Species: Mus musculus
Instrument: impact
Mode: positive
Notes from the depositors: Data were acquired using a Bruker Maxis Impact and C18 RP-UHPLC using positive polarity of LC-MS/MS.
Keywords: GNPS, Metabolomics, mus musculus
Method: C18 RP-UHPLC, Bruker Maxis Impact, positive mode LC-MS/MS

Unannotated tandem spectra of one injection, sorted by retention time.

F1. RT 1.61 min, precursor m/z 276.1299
99.054; 1 / 110.069; 5 / 116.068; 1 / 118.063; 8 / 119.066; 1 / 130.062; 5 / 132.078; 9 / 133.081; 1 / 142.062; 3 / 143.069; 3 / 144.042; 1 / 144.077; 17 / 145.080; 2 / 146.057; 65 / 147.060; 6 / 155.090; 2 / 158.083; 2 / 159.088; 17 / 160.074; 1 / 160.092; 1 / 169.074; 1 / 170.057; 8 / 171.061; 1 / 188.067; 100 / 189.071; 10 / 205.093; 4

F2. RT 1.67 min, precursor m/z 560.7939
84.079; 21 / 129.099; 29 / 153.100; 60 / 175.115; 54 / 179.115; 23 / 181.094; 100 / 207.108; 34 / 226.116; 40 / 228.119; 30 / 233.126; 32 / 237.119; 22 / 255.130; 21 / 261.118; 28 / 278.147; 25 / 280.159; 24 / 286.146; 19 / 308.155; 27 / 383.197; 95 / 384.201; 33 / 400.224; 49 / 401.225; 18 / 518.774; 81 / 519.271; 60 / 519.770; 28 / 533.776; 39 / 534.272; 32 / 542.783; 24 / 543.281; 38

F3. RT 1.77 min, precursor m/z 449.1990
74.059; 6 / 104.051; 44 / 105.054; 4 / 112.072; 4 / 116.068; 54 / 117.072; 4 / 129.100; 7 / 130.084; 58 / 131.086; 6 / 141.062; 23 / 157.094; 25 / 159.073; 6 / 167.078; 6 / 173.125; 5 / 175.105; 62 / 176.104; 6 / 185.089; 100 / 186.091; 10 / 203.098; 44 / 204.101; 6 / 205.100; 9 / 215.081; 6 / 233.091; 4 / 244.108; 10 / 247.106; 32 / 248.109; 5 / 272.105; 4 / 316.127; 15

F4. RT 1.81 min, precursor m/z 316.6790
70.063; 9 / 72.079; 6 / 84.079; 28 / 86.094; 11 / 91.054; 15 / 98.057; 5 / 110.069; 9 / 116.067; 7 / 117.063; 7 / 119.047; 5 / 120.078; 7 / 129.099; 100 / 130.082; 8 / 130.098; 6 / 136.072; 40 / 139.082; 5 / 144.099; 10 / 147.074; 7 / 147.109; 8 / 161.125; 10 / 173.125; 9 / 188.067; 5 / 201.119; 5 / 227.102; 7 / 240.131; 15 / 244.124; 8 / 260.192; 6 / 275.201; 6

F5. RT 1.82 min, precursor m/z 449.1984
74.060; 6 / 104.051; 53 / 105.053; 3 / 112.073; 6 / 116.068; 58 / 117.071; 4 / 130.084; 63 / 131.086; 4 / 141.062; 27 / 157.094; 28 / 158.097; 4 / 159.073; 6 / 167.077; 6 / 173.125; 3 / 175.104; 65 / 176.106; 6 / 185.088; 100 / 186.092; 11 / 196.105; 6 / 199.104; 6 / 203.098; 46 / 204.102; 5 / 205.096; 9 / 244.105; 8 / 247.106; 30 / 248.109; 4 / 272.102; 4 / 316.124; 12

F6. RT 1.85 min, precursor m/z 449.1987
74.058; 5 / 104.051; 52 / 112.074; 8 / 116.068; 62 / 117.071; 3 / 130.083; 65 / 131.084; 6 / 139.084; 4 / 140.067; 4 / 141.063; 28 / 157.095; 30 / 159.073; 7 / 167.078; 6 / 175.104; 72 / 176.107; 6 / 185.088; 100 / 186.092; 9 / 196.105; 3 / 199.103; 5 / 203.099; 53 / 204.102; 4 / 205.097; 10 / 244.109; 5 / 247.106; 32 / 248.111; 5 / 272.102; 4 / 288.132; 4 / 316.126; 9

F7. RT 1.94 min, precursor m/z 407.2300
86.094; 10 / 110.070; 5 / 128.104; 7 / 164.104; 32 / 165.107; 9 / 168.095; 4 / 194.114; 12 / 196.128; 11 / 200.125; 5 / 210.108; 8 / 212.123; 42 / 213.125; 8 / 216.117; 5 / 230.133; 100 / 231.137; 15 / 240.118; 5 / 245.181; 10 / 248.144; 7 / 258.129; 6 / 277.181; 5 / 323.190; 69 / 324.194; 16 / 325.202; 6 / 353.201; 16 / 354.203; 4 / 371.209; 30 / 372.216; 6 / 389.222; 6

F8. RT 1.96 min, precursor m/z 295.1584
91.052; 12 / 107.047; 1 / 118.062; 2 / 119.046; 18 / 120.050; 1 / 121.061; 1 / 136.072; 100 / 137.075; 7

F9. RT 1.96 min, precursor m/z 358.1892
70.064; 38 / 71.067; 2 / 84.043; 7 / 86.094; 8 / 102.053; 8 / 129.062; 1 / 129.098; 1 / 130.047; 2 / 132.098; 26 / 133.101; 1 / 141.061; 2 / 154.082; 1 / 158.039; 1 / 182.125; 1 / 183.109; 3 / 197.124; 35 / 198.128; 4 / 199.103; 100 / 200.106; 7 / 225.119; 4 / 227.097; 32 / 228.099; 3 / 243.128; 57 / 244.132; 5 / 245.109; 3 / 261.138; 5 / 340.177; 2 / 358.188; 9

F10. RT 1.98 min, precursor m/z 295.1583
86.094; 1 / 91.052; 14 / 118.062; 2 / 119.046; 19 / 120.049; 2 / 121.061; 1 / 136.072; 100 / 137.075; 8

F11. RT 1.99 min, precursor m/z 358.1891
70.064; 45 / 71.067; 1 / 84.042; 6 / 86.094; 6 / 102.052; 8 / 130.046; 1 / 132.098; 28 / 133.101; 2 / 141.063; 1 / 154.084; 1 / 158.040; 2 / 163.083; 1 / 183.109; 1 / 197.123; 39 / 198.127; 3 / 199.103; 100 / 200.106; 8 / 201.107; 2 / 215.133; 1 / 225.117; 3 / 227.097; 28 / 228.101; 2 / 243.128; 59 / 244.130; 5 / 245.108; 2 / 261.138; 6 / 340.178; 2 / 358.188; 8

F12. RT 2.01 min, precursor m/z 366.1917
72.080; 7 / 84.042; 24 / 84.079; 21 / 86.094; 18 / 102.053; 21 / 120.077; 5 / 129.098; 100 / 130.103; 7 / 132.098; 17 / 139.082; 11 / 168.098; 6 / 185.052; 6 / 195.106; 9 / 197.121; 5 / 198.118; 6 / 210.155; 11 / 222.117; 11 / 238.153; 5 / 240.128; 50 / 241.130; 8 / 243.129; 6 / 256.158; 9 / 292.122; 7 / 309.148; 6 / 311.199; 6 / 321.184; 17 / 339.195; 20 / 357.205; 11

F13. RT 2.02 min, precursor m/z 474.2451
84.043; 7 / 86.094; 7 / 102.053; 15 / 132.097; 12 / 136.073; 17 / 141.098; 16 / 155.114; 7 / 166.082; 24 / 181.056; 14 / 183.108; 10 / 187.102; 34 / 200.135; 17 / 201.118; 81 / 202.121; 8 / 209.050; 8 / 212.087; 47 / 226.077; 21 / 229.112; 100 / 230.112; 10 / 244.087; 13 / 245.069; 11 / 246.139; 43 / 294.137; 29 / 295.152; 7 / 343.153; 14 / 344.138; 35 / 345.137; 6 / 357.168; 9

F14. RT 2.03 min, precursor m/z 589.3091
119.045; 1 / 121.060; 1 / 130.083; 2 / 132.098; 3 / 136.072; 100 / 137.075; 11 / 249.153; 4 / 250.140; 1 / 278.131; 5 / 279.136; 1 / 295.158; 60 / 296.161; 10 / 297.165; 1

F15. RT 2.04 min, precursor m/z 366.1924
84.043; 17 / 84.079; 21 / 86.095; 21 / 102.052; 16 / 129.099; 100 / 130.102; 4 / 132.098; 16 / 136.073; 4 / 139.084; 6 / 168.097; 4 / 183.143; 5 / 195.107; 9 / 197.123; 9 / 198.121; 5 / 210.155; 10 / 222.118; 9 / 238.149; 5 / 240.128; 46 / 241.129; 5 / 243.127; 5 / 256.159; 9 / 258.138; 6 / 264.129; 5 / 309.151; 6 / 311.200; 6 / 321.184; 15 / 339.195; 16 / 357.202; 9

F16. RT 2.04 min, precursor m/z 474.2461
72.079; 17 / 102.052; 19 / 132.099; 19 / 136.074; 16 / 141.100; 20 / 166.080; 26 / 183.108; 15 / 187.103; 32 / 199.066; 10 / 200.136; 18 / 201.118; 70 / 202.122; 9 / 209.046; 11 / 212.086; 52 / 214.114; 9 / 216.090; 14 / 226.077; 25 / 227.063; 8 / 229.112; 100 / 230.116; 8 / 243.128; 10 / 244.087; 21 / 246.139; 31 / 294.137; 29 / 295.140; 10 / 343.154; 15 / 344.139; 30 / 375.180; 11

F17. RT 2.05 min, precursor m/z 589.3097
86.094; 1 / 119.046; 1 / 121.063; 1 / 130.083; 2 / 132.099; 3 / 136.072; 100 / 137.074; 9 / 148.056; 1 / 198.110; 1 / 230.136; 1 / 249.152; 3 / 250.139; 1 / 278.135; 4 / 295.158; 64 / 296.160; 10 / 297.159; 2

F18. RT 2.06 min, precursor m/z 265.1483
70.065; 4 / 72.080; 28 / 84.079; 3 / 86.095; 2 / 91.052; 2 / 93.067; 1 / 103.051; 8 / 107.047; 2 / 116.067; 8 / 120.077; 100 / 121.081; 5 / 129.099; 2 / 130.061; 1 / 131.045; 2 / 136.070; 1 / 146.056; 2 / 149.059; 1 / 157.127; 2 / 166.082; 15 / 175.084; 1 / 244.163; 3

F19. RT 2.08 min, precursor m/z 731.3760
129.098; 17 / 214.113; 7 / 216.092; 4 / 240.128; 30 / 241.130; 5 / 243.102; 5 / 243.128; 4 / 244.087; 13 / 256.160; 7 / 258.138; 10 / 261.137; 5 / 339.194; 11 / 343.153; 7 / 357.206; 27 / 358.154; 4 / 358.208; 7 / 372.141; 4 / 375.179; 9 / 454.219; 6 / 471.245; 6 / 474.245; 5 / 500.197; 3 / 582.272; 4 / 600.284; 13 / 601.284; 4 / 713.364; 10 / 714.364; 5 / 731.376; 100

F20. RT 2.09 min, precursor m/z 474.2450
72.080; 27 / 86.094; 12 / 102.053; 22 / 127.083; 14 / 132.098; 41 / 169.093; 57 / 171.072; 12 / 181.055; 14 / 185.051; 16 / 186.118; 30 / 197.087; 53 / 197.124; 45 / 199.066; 29 / 214.113; 91 / 216.092; 66 / 226.077; 33 / 243.128; 100 / 244.087; 73 / 244.131; 13 / 277.111; 19 / 281.105; 15 / 294.138; 17 / 298.133; 25 / 326.126; 21 / 341.125; 16 / 343.153; 28 / 358.155; 12 / 375.177; 17

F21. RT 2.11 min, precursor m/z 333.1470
101.067; 8 / 105.031; 2 / 118.062; 5 / 120.077; 8 / 130.060; 4 / 132.078; 5 / 133.080; 2 / 136.073; 2 / 144.075; 10 / 145.079; 2 / 146.056; 42 / 149.056; 3 / 159.088; 26 / 160.078; 3 / 170.056; 4 / 187.084; 2 / 188.066; 100 / 189.069; 12 / 205.091; 14

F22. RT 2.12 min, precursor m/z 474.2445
72.080; 22 / 86.094; 12 / 102.052; 19 / 127.083; 13 / 132.098; 40 / 169.092; 52 / 181.056; 13 / 185.051; 17 / 186.118; 34 / 197.087; 45 / 197.123; 41 / 199.066; 23 / 214.113; 86 / 216.092; 68 / 226.076; 26 / 243.128; 100 / 244.086; 73 / 244.130; 13 / 261.138; 16 / 277.111; 18 / 281.106; 15 / 294.137; 12 / 298.132; 21 / 326.127; 21 / 341.126; 16 / 343.153; 27 / 358.153; 12 / 375.178; 17

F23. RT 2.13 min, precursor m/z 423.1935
70.063; 26 / 102.053; 29 / 117.063; 33 / 130.081; 39 / 136.072; 26 / 145.055; 51 / 146.057; 35 / 150.087; 35 / 155.078; 29 / 157.095; 25 / 159.088; 32 / 172.103; 61 / 181.056; 36 / 185.087; 22 / 188.065; 100 / 189.076; 30 / 189.128; 33 / 199.065; 59 / 205.090; 21 / 216.118; 58 / 217.077; 73 / 227.062; 41 / 245.072; 32 / 283.132; 24 / 343.157; 38 / 373.164; 25 / 388.174; 32 / 405.198; 63

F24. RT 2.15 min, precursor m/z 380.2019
70.064; 62 / 72.079; 18 / 86.094; 21 / 101.068; 13 / 115.083; 29 / 116.066; 16 / 129.098; 20 / 136.072; 97 / 137.075; 13 / 158.088; 21 / 169.130; 18 / 173.124; 30 / 175.114; 88 / 198.119; 28 / 201.118; 13 / 226.113; 67 / 227.097; 19 / 233.121; 100 / 234.134; 24 / 244.123; 13 / 261.117; 24 / 268.134; 39 / 269.117; 23 / 286.145; 53 / 303.169; 37 / 340.189; 13 / 345.170; 15 / 366.168; 21

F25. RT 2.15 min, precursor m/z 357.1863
72.080; 7 / 83.057; 7 / 84.041; 27 / 86.093; 11 / 101.068; 9 / 110.069; 15 / 112.036; 5 / 129.061; 11 / 129.099; 19 / 132.099; 20 / 138.088; 39 / 139.091; 5 / 155.115; 17 / 156.074; 9 / 182.123; 80 / 183.107; 100 / 184.108; 5 / 197.124; 7 / 200.134; 42 / 210.118; 14 / 215.136; 6 / 236.093; 6 / 243.124; 5 / 258.175; 6 / 341.212; 12

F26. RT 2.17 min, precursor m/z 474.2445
72.079; 24 / 102.052; 21 / 127.083; 14 / 132.098; 41 / 169.092; 54 / 181.056; 14 / 185.050; 19 / 186.119; 34 / 197.087; 47 / 197.123; 46 / 199.066; 28 / 214.113; 95 / 216.092; 78 / 226.076; 29 / 243.127; 100 / 244.086; 75 / 244.130; 13 / 261.137; 16 / 277.111; 19 / 281.106; 14 / 294.137; 13 / 298.132; 25 / 326.127; 22 / 341.126; 17 / 343.152; 26 / 358.153; 14 / 375.178; 19 / 411.213; 14

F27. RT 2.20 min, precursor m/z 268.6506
70.063; 2 / 84.042; 6 / 84.079; 66 / 85.082; 2 / 86.094; 25 / 87.095; 2 / 101.103; 4 / 102.050; 3 / 103.051; 2 / 110.057; 1 / 111.090; 2 / 120.078; 24 / 121.078; 2 / 127.085; 2 / 128.070; 1 / 129.061; 1 / 129.098; 100 / 130.083; 4 / 130.101; 5 / 139.082; 2 / 144.101; 2 / 157.089; 1 / 166.082; 2 / 186.116; 2 / 195.106; 2 / 222.118; 3 / 240.127; 5 / 258.176; 2

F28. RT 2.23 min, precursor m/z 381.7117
84.044; 10 / 84.078; 24 / 86.095; 62 / 101.066; 9 / 105.062; 26 / 110.068; 19 / 126.049; 9 / 129.098; 41 / 130.083; 32 / 136.071; 24 / 137.076; 10 / 147.108; 34 / 155.113; 10 / 171.071; 9 / 173.124; 100 / 174.126; 14 / 181.058; 10 / 188.096; 10 / 199.066; 15 / 201.117; 39 / 216.092; 35 / 216.124; 12 / 234.138; 49 / 268.122; 11 / 303.122; 10 / 344.185; 19 / 345.168; 26 / 362.191; 10

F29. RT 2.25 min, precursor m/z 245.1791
69.071; 4 / 86.094; 100 / 87.099; 9 / 110.067; 8 / 132.099; 9 / 169.072; 6 / 170.057; 4 / 197.065; 22 / 215.075; 16 / 216.077; 5

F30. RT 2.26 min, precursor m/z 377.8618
70.064; 13 / 84.042; 10 / 84.079; 11 / 86.095; 14 / 102.052; 11 / 110.069; 12 / 120.078; 10 / 129.062; 4 / 129.098; 19 / 130.083; 5 / 136.072; 100 / 137.075; 6 / 140.066; 10 / 158.076; 4 / 167.077; 5 / 168.061; 6 / 173.124; 6 / 195.070; 5 / 203.097; 11 / 213.082; 6 / 231.092; 9 / 233.122; 45 / 234.126; 7 / 240.128; 5 / 254.119; 4 / 271.169; 4 / 281.143; 22 / 289.156; 5

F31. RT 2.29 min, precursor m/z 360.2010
70.063; 8 / 72.079; 23 / 84.042; 24 / 84.078; 10 / 86.094; 19 / 91.051; 12 / 102.052; 25 / 110.068; 13 / 118.083; 6 / 119.045; 18 / 129.098; 37 / 132.098; 16 / 136.072; 80 / 137.075; 11 / 138.086; 20 / 141.096; 17 / 155.115; 11 / 156.097; 29 / 159.087; 6 / 169.090; 19 / 183.107; 81 / 184.110; 8 / 197.121; 9 / 201.117; 100 / 202.119; 7 / 209.119; 8 / 226.148; 7 / 240.127; 13

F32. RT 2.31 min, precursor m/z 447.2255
72.079; 16 / 84.042; 8 / 84.078; 6 / 86.094; 20 / 102.052; 30 / 126.051; 9 / 129.098; 14 / 132.098; 58 / 171.071; 13 / 173.123; 24 / 183.108; 9 / 189.083; 10 / 192.060; 8 / 197.122; 8 / 199.066; 16 / 201.117; 100 / 202.121; 9 / 207.107; 10 / 217.075; 10 / 219.127; 54 / 229.112; 42 / 237.116; 7 / 240.128; 7 / 243.126; 8 / 312.146; 11 / 330.153; 9 / 336.146; 9 / 348.146; 9

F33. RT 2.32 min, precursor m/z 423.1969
70.064; 8 / 84.043; 21 / 84.079; 15 / 86.094; 15 / 101.068; 9 / 102.053; 9 / 110.068; 100 / 111.071; 8 / 129.098; 50 / 136.073; 12 / 166.056; 8 / 173.123; 14 / 181.102; 15 / 195.108; 8 / 199.102; 8 / 209.095; 24 / 231.117; 11 / 240.128; 17 / 247.103; 28 / 264.116; 19 / 308.163; 11 / 341.140; 10 / 351.156; 8 / 389.160; 9 / 391.196; 28 / 392.200; 8 / 419.192; 37 / 420.194; 8

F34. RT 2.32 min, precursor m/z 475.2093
70.064; 16 / 72.079; 4 / 84.080; 3 / 86.095; 3 / 102.052; 7 / 104.049; 3 / 110.068; 8 / 120.076; 2 / 129.099; 4 / 133.026; 4 / 150.054; 19 / 183.106; 9 / 199.101; 98 / 200.105; 13 / 201.118; 26 / 202.120; 4 / 211.101; 4 / 227.096; 100 / 228.099; 15 / 229.109; 6 / 249.119; 13 / 255.134; 3 / 326.162; 13 / 327.164; 5 / 344.172; 2 / 419.191; 2 / 469.299; 3 / 475.206; 7

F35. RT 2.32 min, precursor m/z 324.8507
70.064; 19 / 84.078; 31 / 91.052; 14 / 103.051; 10 / 115.083; 8 / 119.045; 15 / 120.077; 83 / 121.079; 9 / 129.098; 44 / 130.082; 25 / 136.071; 100 / 137.076; 8 / 147.109; 8 / 155.113; 12 / 172.103; 9 / 181.128; 24 / 182.124; 10 / 183.108; 9 / 183.144; 8 / 189.129; 8 / 226.111; 9 / 241.112; 17 / 266.106; 7 / 281.189; 12 / 282.149; 18 / 299.198; 18 / 300.158; 13 / 317.184; 14

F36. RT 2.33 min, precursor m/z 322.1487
70.064; 3 / 84.078; 11 / 91.052; 2 / 103.050; 10 / 119.045; 2 / 120.077; 100 / 121.080; 10 / 129.098; 14 / 130.082; 15 / 131.081; 2 / 136.071; 12 / 147.108; 9 / 155.113; 2 / 157.056; 5 / 157.093; 2 / 162.087; 2 / 172.104; 2 / 175.066; 3 / 181.127; 3 / 207.106; 2 / 209.086; 2 / 226.111; 3 / 241.111; 2 / 244.121; 2 / 245.107; 2 / 262.131; 9 / 282.148; 2 / 299.197; 2

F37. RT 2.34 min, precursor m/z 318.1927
60.044; 1 / 72.079; 11 / 84.078; 5 / 86.094; 4 / 87.053; 3 / 102.088; 5 / 103.052; 4 / 110.068; 1 / 114.088; 13 / 115.091; 1 / 120.077; 36 / 121.079; 1 / 129.098; 7 / 130.082; 5 / 132.097; 3 / 136.071; 1 / 141.097; 1 / 144.096; 1 / 147.107; 2 / 157.057; 1 / 159.108; 100 / 160.111; 7 / 187.102; 3 / 216.115; 1 / 231.118; 1 / 231.163; 1 / 262.133; 3

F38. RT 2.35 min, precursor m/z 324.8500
70.063; 3 / 84.079; 12 / 91.052; 2 / 103.051; 13 / 104.054; 2 / 115.046; 2 / 119.046; 2 / 120.077; 100 / 121.080; 15 / 129.098; 14 / 130.082; 13 / 131.081; 2 / 136.071; 14 / 147.107; 7 / 155.112; 2 / 157.056; 4 / 172.102; 2 / 175.067; 3 / 181.128; 4 / 209.087; 2 / 226.112; 3 / 241.110; 2 / 244.158; 3 / 262.131; 5 / 282.148; 2 / 299.197; 2 / 300.157; 2 / 317.183; 2

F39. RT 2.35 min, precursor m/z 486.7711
70.063; 12 / 84.078; 38 / 110.068; 26 / 120.077; 17 / 129.097; 96 / 136.070; 15 / 147.073; 15 / 155.113; 25 / 182.122; 18 / 183.107; 14 / 183.144; 18 / 198.115; 13 / 200.133; 19 / 216.117; 21 / 226.113; 34 / 233.120; 34 / 234.125; 21 / 244.121; 24 / 261.118; 14 / 271.206; 13 / 282.175; 15 / 283.129; 15 / 299.198; 33 / 300.158; 31 / 380.182; 21 / 397.207; 100 / 398.211; 23 / 414.234; 54

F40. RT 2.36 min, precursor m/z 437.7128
70.063; 8 / 86.094; 11 / 104.049; 19 / 125.067; 14 / 129.098; 19 / 130.082; 15 / 147.108; 27 / 153.061; 36 / 157.091; 15 / 157.128; 24 / 159.053; 29 / 170.087; 57 / 185.086; 12 / 185.122; 12 / 195.070; 13 / 212.095; 10 / 216.127; 12 / 218.089; 28 / 228.127; 10 / 229.057; 10 / 234.137; 55 / 235.140; 8 / 246.082; 13 / 283.065; 28 / 313.177; 11 / 331.187; 100 / 332.189; 18 / 428.201; 9

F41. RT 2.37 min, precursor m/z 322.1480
70.063; 5 / 83.058; 2 / 84.078; 21 / 103.051; 9 / 110.068; 44 / 111.070; 3 / 120.077; 100 / 121.079; 10 / 129.098; 13 / 130.082; 10 / 136.072; 2 / 147.108; 8 / 157.056; 4 / 166.055; 11 / 176.111; 2 / 178.128; 5 / 190.127; 2 / 197.158; 3 / 207.105; 2 / 223.148; 5 / 226.111; 2 / 233.131; 3 / 234.116; 6 / 235.111; 5 / 251.142; 6 / 262.131; 5 / 263.131; 10 / 264.132; 2

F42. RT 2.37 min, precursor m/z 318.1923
70.063; 10 / 72.079; 13 / 84.078; 27 / 86.094; 9 / 87.052; 4 / 95.057; 3 / 103.052; 6 / 110.068; 70 / 111.071; 4 / 114.087; 17 / 120.076; 47 / 129.098; 16 / 130.081; 5 / 147.108; 4 / 159.108; 100 / 160.110; 6 / 166.055; 14 / 173.122; 8 / 178.128; 11 / 187.100; 3 / 190.128; 4 / 197.158; 5 / 223.147; 7 / 233.133; 5 / 234.116; 10 / 235.111; 6 / 251.142; 9 / 263.131; 12

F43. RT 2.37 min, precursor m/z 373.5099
72.079; 12 / 74.058; 6 / 84.043; 5 / 84.078; 16 / 86.094; 24 / 101.068; 11 / 110.067; 80 / 110.091; 7 / 111.070; 6 / 119.046; 6 / 128.101; 19 / 129.098; 36 / 130.045; 22 / 136.070; 46 / 147.072; 12 / 155.111; 9 / 173.123; 67 / 174.125; 6 / 176.112; 16 / 226.113; 7 / 228.106; 8 / 231.117; 100 / 232.121; 16 / 238.159; 7 / 273.125; 20 / 301.119; 12 / 310.129; 7 / 363.165; 5

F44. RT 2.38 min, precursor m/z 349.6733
84.078; 31 / 86.094; 11 / 102.052; 6 / 103.051; 7 / 112.036; 8 / 120.077; 100 / 121.081; 6 / 128.101; 9 / 129.097; 97 / 130.101; 6 / 136.070; 6 / 139.081; 6 / 164.101; 27 / 166.081; 11 / 168.096; 7 / 170.112; 7 / 180.059; 9 / 194.112; 15 / 212.121; 25 / 230.131; 48 / 231.138; 6 / 239.133; 6 / 240.126; 33 / 277.146; 7 / 293.140; 22 / 294.171; 15 / 321.132; 5 / 323.151; 9

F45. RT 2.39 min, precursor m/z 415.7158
70.063; 17 / 72.079; 8 / 115.082; 9 / 116.066; 6 / 136.071; 30 / 143.112; 44 / 158.086; 7 / 171.106; 5 / 175.113; 39 / 198.117; 10 / 226.111; 23 / 227.096; 6 / 233.120; 53 / 234.123; 8 / 243.136; 7 / 244.121; 5 / 261.114; 11 / 268.131; 11 / 269.116; 11 / 286.141; 21 / 303.167; 10 / 330.665; 4 / 366.165; 10 / 382.207; 5 / 383.191; 38 / 384.193; 8 / 400.217; 100 / 401.219; 22

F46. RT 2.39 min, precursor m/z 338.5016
70.064; 17 / 84.042; 5 / 84.078; 17 / 86.094; 8 / 110.067; 100 / 111.070; 7 / 120.076; 15 / 129.097; 27 / 130.081; 20 / 139.117; 7 / 143.113; 7 / 147.107; 27 / 155.087; 7 / 168.107; 5 / 184.101; 5 / 201.116; 8 / 217.126; 10 / 226.119; 6 / 226.146; 5 / 231.115; 5 / 240.123; 7 / 244.157; 38 / 248.142; 6 / 249.125; 6 / 257.153; 5 / 258.136; 7 / 266.151; 11 / 313.176; 6

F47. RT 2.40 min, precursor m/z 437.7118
84.078; 11 / 86.094; 11 / 104.050; 19 / 125.066; 13 / 129.097; 23 / 130.081; 14 / 147.107; 24 / 153.060; 32 / 157.092; 14 / 157.128; 29 / 159.052; 36 / 170.086; 55 / 185.082; 12 / 185.122; 11 / 195.069; 16 / 212.094; 13 / 216.127; 13 / 218.088; 29 / 228.127; 10 / 234.136; 61 / 246.082; 14 / 258.083; 10 / 283.065; 28 / 331.186; 100 / 332.190; 18 / 404.674; 14 / 405.171; 15 / 428.201; 13

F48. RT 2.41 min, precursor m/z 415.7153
70.063; 25 / 72.079; 11 / 115.082; 13 / 116.066; 8 / 136.070; 38 / 143.112; 49 / 154.056; 6 / 158.087; 9 / 171.106; 5 / 175.112; 48 / 198.116; 13 / 226.110; 28 / 227.096; 7 / 233.120; 54 / 234.123; 8 / 243.136; 8 / 244.120; 6 / 252.089; 5 / 261.114; 11 / 268.131; 14 / 269.115; 13 / 286.141; 27 / 303.167; 13 / 366.165; 12 / 383.191; 42 / 384.193; 9 / 400.216; 100 / 401.219; 21

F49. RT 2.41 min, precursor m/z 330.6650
70.063; 56 / 84.042; 17 / 86.093; 14 / 104.050; 13 / 115.082; 23 / 116.066; 25 / 129.060; 12 / 129.097; 15 / 130.064; 11 / 130.085; 19 / 136.070; 100 / 147.107; 24 / 154.055; 9 / 158.086; 23 / 175.083; 19 / 175.112; 84 / 198.117; 16 / 226.111; 25 / 226.149; 14 / 227.096; 18 / 233.119; 32 / 240.162; 10 / 244.157; 65 / 252.090; 8 / 268.129; 24 / 269.117; 14 / 286.140; 27 / 303.168; 20

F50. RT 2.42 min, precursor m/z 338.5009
70.063; 22 / 84.078; 17 / 110.067; 100 / 111.070; 6 / 115.082; 8 / 120.076; 14 / 129.097; 29 / 130.081; 21 / 139.117; 7 / 147.107; 30 / 155.087; 7 / 168.107; 6 / 169.127; 10 / 184.102; 6 / 198.116; 5 / 217.125; 12 / 226.114; 10 / 226.146; 7 / 231.116; 5 / 240.123; 9 / 244.157; 43 / 245.159; 5 / 248.141; 7 / 249.124; 6 / 257.151; 9 / 258.135; 12 / 266.151; 12 / 313.175; 6

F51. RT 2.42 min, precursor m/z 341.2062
70.063; 25 / 84.041; 6 / 84.078; 20 / 86.093; 7 / 110.067; 100 / 111.070; 10 / 115.082; 13 / 120.076; 13 / 129.097; 31 / 130.081; 22 / 139.117; 6 / 147.107; 26 / 155.087; 6 / 169.127; 23 / 197.121; 7 / 198.117; 13 / 217.124; 9 / 226.112; 21 / 239.141; 5 / 240.124; 10 / 244.157; 29 / 245.160; 7 / 248.143; 6 / 257.152; 17 / 258.136; 26 / 266.151; 9 / 275.162; 10 / 337.175; 7
